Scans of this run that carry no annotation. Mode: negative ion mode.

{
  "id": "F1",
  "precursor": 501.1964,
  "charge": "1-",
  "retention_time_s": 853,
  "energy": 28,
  "peakList": [[68.995, 0.335], [77.081, 0.053], [94.890, 0.063], [95.983, 0.073], [112.986, 1.000], [192.874, 0.070], [217.262, 0.131], [219.113, 0.056], [243.945, 0.077], [300.964, 0.084], [374.107, 0.057]]
}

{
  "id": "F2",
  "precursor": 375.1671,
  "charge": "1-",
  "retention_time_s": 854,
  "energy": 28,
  "peakList": [[52.909, 0.272], [61.988, 0.337], [75.961, 0.253], [87.009, 0.709], [87.965, 0.284], [99.046, 0.330], [112.986, 0.337], [143.071, 0.694], [187.972, 0.354], [217.266, 0.535], [278.724, 0.328], [300.951, 0.305], [329.161, 1.000], [375.164, 0.649]]
}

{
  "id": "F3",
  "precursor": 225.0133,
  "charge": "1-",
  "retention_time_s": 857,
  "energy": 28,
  "peakList": [[68.995, 0.302], [112.986, 1.000]]
}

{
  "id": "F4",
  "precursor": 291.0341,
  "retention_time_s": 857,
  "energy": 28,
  "peakList": [[68.995, 0.296], [83.809, 0.043], [112.113, 0.041], [112.986, 1.000], [114.677, 0.045]]
}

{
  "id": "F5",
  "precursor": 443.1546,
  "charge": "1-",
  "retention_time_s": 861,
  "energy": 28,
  "peakList": [[68.995, 0.344], [112.986, 1.000], [217.250, 0.089], [224.989, 0.065], [300.971, 0.094]]
}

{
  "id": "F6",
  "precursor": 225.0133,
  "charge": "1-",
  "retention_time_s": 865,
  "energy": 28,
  "peakList": [[68.995, 0.339], [112.986, 1.000]]
}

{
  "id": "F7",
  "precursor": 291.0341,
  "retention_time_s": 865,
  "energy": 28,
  "peakList": [[68.995, 0.384], [91.899, 0.049], [112.986, 1.000], [195.125, 0.052]]
}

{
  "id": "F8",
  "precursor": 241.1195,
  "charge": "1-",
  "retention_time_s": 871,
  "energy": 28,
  "peakList": [[57.035, 0.431], [59.014, 0.543], [80.108, 0.362], [87.009, 0.407], [103.138, 0.303], [113.061, 0.328], [197.118, 0.522], [197.154, 1.000], [217.250, 0.542]]
}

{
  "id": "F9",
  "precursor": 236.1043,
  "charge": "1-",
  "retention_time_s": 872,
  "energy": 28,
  "peakList": [[87.925, 0.143], [88.933, 0.105], [103.921, 0.315], [105.046, 1.000], [106.944, 0.198], [143.843, 0.098], [146.939, 0.218], [150.000, 0.099], [151.089, 0.176], [163.088, 0.253], [190.928, 0.111], [217.226, 0.161]]
}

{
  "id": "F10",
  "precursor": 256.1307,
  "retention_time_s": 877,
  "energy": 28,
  "peakList": [[50.906, 0.302], [50.910, 0.313], [57.035, 0.518], [59.014, 0.409], [61.988, 0.342], [79.107, 0.283], [87.009, 0.453], [125.072, 1.000], [174.810, 0.311], [217.180, 0.306], [217.253, 0.577]]
}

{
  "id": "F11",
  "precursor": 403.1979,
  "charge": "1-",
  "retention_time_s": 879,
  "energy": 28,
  "peakList": [[52.291, 0.434], [58.775, 0.475], [79.533, 0.376], [90.223, 0.415], [104.719, 0.437], [108.328, 0.467], [214.538, 0.471], [215.291, 1.000], [225.475, 0.427], [300.943, 0.541], [300.977, 0.564], [377.638, 0.525]]
}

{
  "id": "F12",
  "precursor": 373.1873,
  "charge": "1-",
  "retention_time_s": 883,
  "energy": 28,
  "peakList": [[53.842, 0.470], [70.650, 0.554], [72.371, 0.533], [87.337, 0.523], [96.320, 0.564], [110.539, 0.519], [191.970, 0.548], [215.395, 1.000], [215.413, 0.650], [300.965, 0.844]]
}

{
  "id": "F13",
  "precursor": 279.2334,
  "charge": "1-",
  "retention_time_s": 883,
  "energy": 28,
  "peakList": [[279.161, 0.009], [279.233, 1.000], [279.307, 0.007]]
}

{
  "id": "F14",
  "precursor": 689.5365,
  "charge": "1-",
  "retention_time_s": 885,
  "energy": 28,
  "peakList": [[102.923, 0.364], [214.231, 1.000], [214.255, 0.604], [300.952, 0.429], [381.145, 0.465]]
}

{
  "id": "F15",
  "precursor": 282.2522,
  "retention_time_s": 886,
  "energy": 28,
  "peakList": [[83.050, 0.008], [94.121, 0.008], [112.986, 0.007], [118.997, 0.008], [123.883, 0.009], [214.855, 0.009], [214.875, 0.018], [282.252, 1.000]]
}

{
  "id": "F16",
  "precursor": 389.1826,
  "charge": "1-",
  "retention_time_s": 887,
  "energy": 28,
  "peakList": [[99.046, 0.448], [143.952, 0.437], [174.957, 1.000], [178.057, 0.461], [224.013, 0.487], [238.202, 0.484], [300.965, 0.987]]
}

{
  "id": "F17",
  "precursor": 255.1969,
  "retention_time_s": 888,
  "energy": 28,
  "peakList": [[255.124, 0.008], [255.155, 0.005], [255.167, 0.008], [255.198, 0.109], [255.233, 1.000], [255.298, 0.011]]
}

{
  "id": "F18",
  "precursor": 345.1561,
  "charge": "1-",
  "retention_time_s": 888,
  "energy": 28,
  "peakList": [[97.066, 0.493], [97.112, 0.514], [99.046, 0.501], [113.061, 0.466], [199.944, 0.502], [280.980, 0.521], [299.151, 1.000], [345.154, 0.678]]
}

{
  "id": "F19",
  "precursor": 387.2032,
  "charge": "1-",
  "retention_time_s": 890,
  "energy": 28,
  "peakList": [[87.009, 0.331], [120.895, 0.255], [123.901, 0.286], [143.072, 0.283], [183.827, 0.252], [300.957, 1.000], [309.183, 0.269], [387.204, 0.382]]
}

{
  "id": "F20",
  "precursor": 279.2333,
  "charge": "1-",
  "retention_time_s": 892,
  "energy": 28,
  "peakList": [[69.807, 0.011], [279.233, 1.000]]
}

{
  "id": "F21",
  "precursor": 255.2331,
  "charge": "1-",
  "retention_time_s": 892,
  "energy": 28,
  "peakList": [[211.206, 0.005], [255.233, 1.000]]
}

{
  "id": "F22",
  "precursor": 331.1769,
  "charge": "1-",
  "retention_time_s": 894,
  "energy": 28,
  "peakList": [[53.974, 0.327], [57.035, 0.362], [59.014, 0.385], [61.006, 0.281], [87.009, 0.557], [94.132, 0.450], [169.087, 0.367], [190.099, 0.400], [300.953, 1.000], [331.177, 0.652]]
}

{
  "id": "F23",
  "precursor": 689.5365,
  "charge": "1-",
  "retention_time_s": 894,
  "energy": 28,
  "peakList": [[150.055, 0.815], [217.272, 0.986], [270.295, 0.791], [272.960, 1.000], [356.098, 0.904]]
}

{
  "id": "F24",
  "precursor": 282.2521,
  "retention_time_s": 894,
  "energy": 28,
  "peakList": [[61.988, 0.005], [128.976, 0.005], [218.937, 0.006], [244.007, 0.007], [282.253, 1.000]]
}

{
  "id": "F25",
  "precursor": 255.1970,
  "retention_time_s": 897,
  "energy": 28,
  "peakList": [[255.168, 0.005], [255.198, 0.085], [255.233, 1.000], [255.298, 0.010]]
}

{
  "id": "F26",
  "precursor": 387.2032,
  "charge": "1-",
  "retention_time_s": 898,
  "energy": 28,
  "peakList": [[62.917, 0.523], [115.879, 0.666], [120.913, 0.703], [178.040, 0.628], [300.947, 0.699], [300.980, 0.671], [387.206, 1.000]]
}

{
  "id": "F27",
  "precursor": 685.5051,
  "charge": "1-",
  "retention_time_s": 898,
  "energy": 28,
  "peakList": [[65.042, 0.460], [82.185, 0.484], [132.314, 0.594], [151.784, 0.480], [216.323, 1.000], [254.664, 0.489], [300.959, 0.563], [330.479, 0.535], [430.003, 0.563]]
}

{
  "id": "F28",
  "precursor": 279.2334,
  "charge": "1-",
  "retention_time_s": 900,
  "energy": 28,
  "peakList": [[216.261, 0.006], [279.233, 1.000]]
}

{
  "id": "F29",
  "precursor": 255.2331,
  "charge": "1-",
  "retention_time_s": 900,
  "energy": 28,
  "peakList": [[255.167, 0.014], [255.198, 0.079], [255.233, 1.000], [255.317, 0.009]]
}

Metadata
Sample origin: Mus musculus
MS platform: Thermo Q Exactive HF hybrid Orbitrap
Preparation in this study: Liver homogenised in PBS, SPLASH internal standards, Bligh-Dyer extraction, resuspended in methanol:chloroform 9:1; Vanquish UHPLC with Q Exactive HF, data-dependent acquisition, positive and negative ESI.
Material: liver
Medium: standard chow diet
Study: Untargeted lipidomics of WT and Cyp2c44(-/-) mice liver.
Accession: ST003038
